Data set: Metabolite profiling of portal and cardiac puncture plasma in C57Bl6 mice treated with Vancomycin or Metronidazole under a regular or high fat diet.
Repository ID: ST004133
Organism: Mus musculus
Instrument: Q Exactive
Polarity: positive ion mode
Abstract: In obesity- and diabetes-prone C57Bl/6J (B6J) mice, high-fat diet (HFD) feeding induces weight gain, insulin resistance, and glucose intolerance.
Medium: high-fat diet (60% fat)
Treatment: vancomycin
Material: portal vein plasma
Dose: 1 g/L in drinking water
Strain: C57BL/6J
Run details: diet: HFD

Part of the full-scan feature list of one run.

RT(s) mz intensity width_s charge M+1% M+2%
112 111.080 2.5e5 12 - - -
112 242.137 1.7e6 5 1 15 -
112 250.163 1.1e6 3 - - -
112 519.313 7.2e5 3 - - -
112 345.151 7.1e5 3 - - -
112 442.203 7.1e5 2 - - -
112 75.176 4.8e5 1 - - -
112 207.100 4.5e5 1 - - -
112 174.083 4.5e5 2 - - -
112 93.069 3.1e5 3 - - -
112 240.085 2.4e5 2 - - -
112 244.153 1.3e6 4 1 14 -
112 261.158 7.2e5 2 - - -
112 205.121 4.5e5 2 - - -
112 115.038 4.2e5 3 - - -
112 452.246 4.2e5 3 - - -
112 378.355 3.8e5 3 - - -
112 311.219 3.7e5 4 - - -
112 217.142 3.4e5 3 - - -
112 181.121 3.4e5 3 - - -
112 366.173 2.6e5 2 - - -
113 304.210 1.7e6 3 - - -
113 190.106 1.7e6 3 - - -
113 279.017 1.5e6 4 - - -
113 243.194 1.0e6 4 - - -
113 364.339 8.5e5 3 - - -
113 380.189 7.8e5 2 - - -
113 429.282 7.7e5 3 - - -
113 192.137 6.2e5 3 - - -
113 229.127 4.1e5 2 - - -
113 316.182 4.1e5 3 - - -
113 347.313 3.1e5 1 - - -
113 197.080 3.0e5 3 - - -
113 272.148 2.6e5 8 - - -
113 199.132 1.8e6 4 - - -
113 325.115 1.3e6 5 1 12 -
113 354.334 8.7e5 3 - - -
113 487.287 6.8e5 3 - - -
113 129.090 5.2e5 3 - - -
113 163.074 5.2e5 5 - - -
113 258.140 3.7e5 2 - - -
113 356.130 3.5e5 2 - - -
113 237.991 3.4e5 2 - - -
113 492.209 3.1e5 2 - - -
113 639.718 2.9e5 6 - - -
113 154.093 2.6e5 3 - - -
113 333.297 2.6e5 1 - - -
113 501.303 2.0e6 3 1 27 -
113 155.106 2.0e6 13 - - -
113 183.101 1.9e6 5 - - -
113 137.095 1.8e6 8 - - -
113 261.204 1.1e6 3 - - -
113 165.090 9.3e5 5 - - -
113 347.204 9.0e5 5 - - -
113 237.111 8.6e5 3 - - -
113 415.266 8.4e5 3 - - -
113 256.116 8.1e5 3 - - -
113 536.340 6.5e5 3 - - -
113 191.163 5.9e5 2 - - -
113 123.043 5.7e5 4 - - -
113 541.295 5.4e5 2 - - -
113 226.106 4.0e5 7 - - -
113 169.121 2.8e5 6 - - -
113 273.132 2.7e5 3 - - -
113 309.166 2.6e5 7 - - -
113 141.054 3.0e6 2 - - -
113 113.059 2.2e6 5 - - -
113 239.126 1.4e6 9 - - -
113 219.121 1.2e6 2 - - -
113 267.119 1.1e6 2 - - -
113 343.149 1.1e6 2 - - -
113 441.245 1.0e6 5 - - -
113 71.794 8.7e5 2 - - -
113 149.059 8.1e5 3 - - -
113 251.162 7.9e5 2 - - -
113 301.162 7.0e5 7 - - -
113 352.318 7.0e5 2 - - -
113 350.324 6.8e5 2 - - -
113 333.188 6.7e5 3 - - -
113 249.204 5.8e5 2 - - -
113 224.090 5.5e5 3 - - -
113 181.085 5.1e5 8 - - -
113 319.228 4.9e5 2 - - -
113 344.277 4.7e5 1 - - -
113 469.276 4.5e5 1 - - -
113 505.298 3.8e5 2 - - -
113 71.085 3.8e5 2 - - -
113 332.241 3.1e5 3 - - -
113 320.204 3.0e5 1 - - -
113 359.157 2.8e5 1 - - -
113 83.084 2.8e5 1 - - -
114 225.111 2.1e6 6 - - -
114 473.272 1.3e6 3 1 24 -
114 158.153 1.3e6 2 - - -
114 361.173 1.2e6 3 - - -
114 483.292 9.5e5 3 1 29 -
114 431.225 8.9e5 3 - - -
114 121.064 8.8e5 6 - - -
114 319.282 8.5e5 2 - - -
114 427.229 8.2e5 3 1 19 -
114 258.205 8.0e5 3 - - -
114 255.120 5.8e5 5 - - -
114 433.277 5.6e5 2 - - -
114 403.193 5.3e5 3 - - -
114 455.260 4.9e5 3 - - -
114 220.059 4.7e5 2 - - -
114 385.183 4.3e5 2 - - -
114 491.282 3.5e5 3 - - -
114 95.049 3.3e5 2 - - -
114 369.187 3.1e5 3 - - -
114 295.012 2.9e5 2 - - -
114 95.085 2.3e6 1 1 14 -
114 81.069 1.4e6 2 - - -
114 336.308 1.3e6 2 - - -
114 401.250 1.2e6 3 1 12 -
114 358.146 1.0e6 2 - - -
114 413.214 7.6e5 3 - - -
114 393.162 7.4e5 1 - - -
114 100.075 4.8e5 3 - - -
114 399.198 4.3e5 5 - - -
114 159.929 3.3e5 3 - - -
114 70.010 3.1e5 1 - - -
114 219.100 3.0e5 2 - - -
114 360.207 2.8e5 2 - - -
114 232.153 2.9e6 2 1 15 -
114 209.077 2.3e6 2 1 14 -
114 237.147 1.6e6 2 - - -
114 260.148 8.8e5 3 - - -
114 297.204 8.2e5 3 - - -
114 127.111 4.9e5 2 - - -
114 419.261 4.3e5 3 - - -
114 311.123 3.9e5 5 - - -
114 391.193 3.3e5 1 - - -
114 229.106 3.0e5 5 - - -
114 156.109 1.9e5 2 - - -
114 105.069 1.8e6 3 - - -
114 125.059 1.6e6 2 - - -
114 133.064 1.2e6 2 - - -
114 387.235 1.0e6 3 - - -
114 210.111 5.4e5 2 - - -
114 233.109 4.0e5 2 - - -
114 405.246 3.7e5 2 - - -
114 101.059 3.1e5 10 - - -
115 414.172 3.1e6 2 1 18 -
115 127.075 8.1e5 6 - - -
115 373.219 7.6e5 3 - - -
115 211.095 7.1e5 5 - - -
115 79.054 6.9e5 3 - - -
115 233.173 6.7e5 2 - - -
115 166.085 6.5e5 3 - - -
115 345.188 5.8e5 3 - - -
115 258.168 5.7e5 3 - - -
115 274.164 5.7e5 3 - - -
115 346.166 5.5e5 2 - - -
115 159.926 3.5e5 4 - - -
115 283.188 2.9e6 2 1 20 -
115 432.182 2.8e6 2 1 18 -
115 195.101 2.1e6 5 1 16 -
115 81.069 1.9e6 2 - - -
115 177.090 1.7e6 5 - - -
115 118.064 1.5e6 5 - - -
115 359.204 1.2e6 3 - - -
115 459.256 1.1e6 5 - - -
115 247.189 9.8e5 3 - - -
115 731.522 7.3e5 1 - - -
115 97.064 6.9e5 3 - - -
115 336.323 6.3e5 2 - - -
115 394.350 6.0e5 2 - - -
115 344.130 4.1e5 1 - - -
115 317.157 4.1e5 2 - - -
115 391.281 3.2e5 10 - - -
115 422.381 3.1e5 1 - - -
115 330.262 3.1e5 2 - - -
115 137.059 3.0e6 3 1 12 -
115 234.132 2.7e6 2 - - -
115 257.137 1.7e6 4 1 20 23
115 303.178 7.6e5 5 - - -
115 408.366 5.8e5 2 - - -
115 299.145 5.7e5 3 - - -
115 331.173 5.4e5 3 - - -
115 109.064 4.6e5 2 - - -
115 245.192 4.3e5 3 - - -
115 195.137 3.6e5 1 - - -
115 216.130 3.5e5 1 - - -
115 371.121 3.5e5 2 - - -
115 101.023 3.2e5 3 - - -
115 149.095 3.1e5 5 - - -
115 452.392 2.7e5 3 - - -
115 153.090 2.7e6 8 1 10 -
115 294.189 2.3e6 2 1 17 -
115 248.148 1.9e6 3 - - -
115 253.142 1.8e6 8 - - -
115 313.160 1.8e6 3 1 14 -
115 139.075 1.7e6 4 - - -
115 389.151 1.4e6 2 1 20 -
115 209.116 1.4e6 7 - - -
115 700.566 1.3e6 2 1 42 -
115 380.334 9.9e5 2 - - -
115 559.170 9.8e5 3 1 44 -
115 784.658 8.9e5 1 1 31 -
115 738.528 8.8e5 2 1 51 -
115 205.106 8.1e5 2 - - -
115 462.264 6.7e5 2 - - -
115 215.163 6.1e5 3 - - -
115 353.230 5.2e5 2 - - -
115 167.046 4.9e5 2 - - -
115 424.361 4.5e5 2 - - -
115 198.075 4.0e5 2 - - -
115 360.161 2.9e5 1 - - -
115 200.091 2.6e5 4 - - -
116 615.428 2.8e6 2 1 33 -
116 301.116 2.6e6 2 1 19 -
116 755.553 2.1e6 2 1 46 15
116 226.179 1.9e6 2 1 22 -
116 76.272 1.8e6 2 - - -
116 167.069 1.6e6 3 - - -
116 280.173 1.5e6 2 - - -
116 402.085 1.4e6 2 - - -
116 211.168 1.0e6 2 - - -
116 306.189 9.8e5 2 - - -
116 302.230 9.5e5 3 - - -
116 344.094 7.7e5 2 - - -
116 261.131 7.5e5 4 - - -
116 191.106 7.1e5 4 - - -
116 335.219 6.8e5 2 - - -
116 285.129 6.7e5 2 - - -
116 242.210 6.6e5 2 - - -
116 249.132 6.6e5 2 - - -
116 251.126 6.2e5 2 - - -
116 76.384 6.0e5 2 - - -
116 278.158 4.9e5 3 - - -
116 783.584 4.5e5 2 - - -
116 708.445 4.4e5 2 1 72 -
116 198.052 4.4e5 3 - - -
116 175.147 4.3e5 2 - - -
116 256.189 4.2e5 2 - - -
116 377.168 4.1e5 2 - - -
116 198.112 4.1e5 1 - - -
116 347.157 3.8e5 5 - - -
116 540.231 3.8e5 2 - - -
116 226.114 3.6e5 5 - - -
116 496.270 3.5e5 2 - - -
116 212.163 3.3e5 1 - - -
116 716.561 3.1e5 2 - - -
116 375.153 3.1e5 6 - - -
116 212.091 3.0e5 3 - - -
116 718.576 3.0e5 1 - - -
116 782.642 3.0e5 2 - - -
116 275.147 2.9e5 2 - - -
116 172.169 2.9e5 3 - - -
116 93.069 2.8e5 3 - - -
116 674.499 2.8e5 2 - - -
116 345.142 2.7e5 2 - - -
116 639.707 2.7e5 2 - - -
116 76.383 2.3e5 2 - - -
116 214.179 2.4e6 2 - - -
116 244.189 2.2e6 2 - - -
116 333.142 1.9e6 2 1 17 -
116 361.137 1.4e6 2 1 20 -
116 668.454 1.2e6 3 1 50 -
116 76.271 9.0e5 2 - - -
116 256.225 7.1e5 2 - - -
116 193.158 6.7e5 2 - - -
116 683.128 6.6e5 3 - - -
116 216.158 6.2e5 3 - - -
116 150.091 5.7e5 2 - - -
116 347.219 5.4e5 3 - - -
116 293.183 4.6e5 2 - - -
116 386.141 4.5e5 3 - - -
116 438.376 3.9e5 2 - - -
116 197.153 3.2e5 2 - - -
116 358.109 3.2e5 2 - - -
116 258.058 3.1e5 2 - - -
116 342.064 3.0e5 2 - - -
116 183.077 2.9e5 2 - - -
116 734.571 2.7e5 2 - - -
116 287.193 2.7e5 3 - - -
116 328.319 2.7e5 2 - - -
116 235.136 2.6e5 2 - - -
116 198.148 2.6e5 2 - - -
116 316.246 2.4e5 3 - - -
116 572.433 2.3e5 2 - - -
116 173.116 1.7e6 8 - - -
116 274.199 9.3e5 3 - - -
116 246.058 8.5e5 2 - - -
116 167.106 6.9e5 4 - - -
116 190.143 5.3e5 3 - - -
116 219.158 4.7e5 2 - - -
116 115.075 3.7e5 3 - - -
116 154.085 3.3e5 2 - - -
116 531.307 2.9e5 2 - - -
116 370.059 2.8e5 2 - - -
116 216.195 2.8e5 3 - - -
116 391.147 2.7e5 3 - - -
116 187.132 2.5e5 2 - - -
116 156.101 2.3e5 2 - - -
116 266.158 2.2e5 2 - - -
116 205.121 2.0e5 2 - - -
117 158.026 1.2e6 5 - - -
117 288.215 1.0e6 2 1 19 -
117 181.025 6.2e5 3 - - -
117 182.117 5.6e5 2 - - -
117 515.312 2.1e5 2 - - -
117 511.346 2.1e5 2 - - -
117 71.085 6.6e5 2 - - -
117 242.173 3.9e5 3 - - -
117 184.132 2.9e5 2 - - -
117 132.101 2.8e5 4 - - -
117 152.070 2.5e5 3 - - -
117 205.142 2.2e5 3 - - -
117 87.044 2.0e5 2 - - -
117 186.148 1.9e5 1 - - -
117 550.626 1.9e5 3 - - -
117 286.210 8.2e5 4 - - -
117 269.184 6.4e5 3 - - -
117 332.329 4.3e5 3 - - -
117 647.153 4.0e5 3 1 43 -
117 224.184 3.2e5 3 - - -
117 223.987 3.0e5 12 - - -
117 131.533 2.3e5 3 - - -
117 202.143 2.3e5 2 - - -
117 178.093 1.8e5 2 - - -
117 207.158 2.2e6 4 1 9 -
117 87.080 9.2e5 4 - - -
117 682.121 6.5e5 3 - - -
117 262.178 3.9e5 4 - - -
117 344.225 3.2e5 12 - - -
117 131.106 3.1e5 4 - - -
117 728.163 3.0e5 2 - - -
117 684.118 3.0e5 2 1 70 -
117 133.085 2.3e5 7 - - -
117 646.145 2.2e5 2 - - -
117 260.184 2.0e5 10 - - -
117 73.064 1.9e5 3 - - -
118 83.060 9.1e5 4 - - -
118 105.090 7.9e5 4 - - -
118 131.117 3.1e5 3 - - -
118 240.151 2.0e5 6 - - -
118 304.298 5.8e5 4 - - -
118 140.106 3.3e5 8 - - -
118 219.021 3.2e5 2 - - -
118 89.059 2.1e5 9 - - -
118 141.000 4.7e5 4 - - -
118 130.049 2.2e5 4 - - -
119 156.039 3.1e6 6 - - -
119 369.349 2.2e6 15 - - -
119 203.127 2.1e5 4 - - -
119 244.062 6.8e5 5 - - -
119 196.125 2.4e5 16 - - -
119 300.199 6.0e5 15 - - -
119 283.173 3.9e5 9 - - -
119 274.076 1.1e6 10 1 9 -
119 189.069 5.8e5 9 1 16 -
119 200.049 2.7e5 8 - - -
120 179.040 3.7e5 6 - - -
120 232.068 2.1e5 7 - - -
120 342.042 4.2e5 9 - - -
120 719.052 2.5e5 8 - - -
120 338.048 1.3e6 8 - - -
120 444.054 8.3e5 9 - - -
120 499.054 6.1e5 9 - - -
120 336.051 6.0e5 9 - - -
120 174.050 3.8e5 10 - - -
120 177.043 3.6e5 8 - - -
120 144.981 3.4e5 1 - - -
120 146.980 2.4e5 2 - - -
120 503.048 2.4e5 6 - - -
121 711.064 1.2e6 8 1 11 -
121 79.021 5.5e5 78 - - -
121 501.051 4.2e5 8 - - -
121 391.051 3.1e5 9 - - -
121 442.057 2.8e5 8 - - -
121 287.042 2.8e5 8 - - -
121 320.241 2.1e5 6 - - -
121 497.057 4.9e5 9 - - -
121 130.060 3.7e5 18 - - -
121 217.055 3.2e5 12 - - -
121 167.153 2.5e5 10 - - -
121 450.045 2.4e5 8 - - -
121 713.061 1.5e6 8 - - -
121 715.058 1.2e6 9 - - -
121 340.045 1.0e6 10 - - -
121 446.051 8.6e5 9 - - -
121 717.055 6.8e5 9 - - -
121 709.067 6.3e5 8 1 10 -
121 448.048 5.7e5 9 - - -
121 285.045 4.3e5 8 - - -
121 393.048 3.5e5 8 - - -
121 283.048 2.5e5 8 - - -
122 102.127 6.6e5 7 - - -
122 370.352 6.5e5 14 - - -
122 232.153 2.3e6 9 - - -
122 460.266 2.2e5 10 - - -
122 256.174 4.6e5 21 - - -
122 378.282 2.2e5 10 - - -
122 171.185 2.1e5 13 - - -
123 85.039 1.8e5 13 - - -
123 690.612 2.7e5 13 - - -
124 350.251 4.4e5 11 - - -
124 233.156 3.1e5 7 - - -
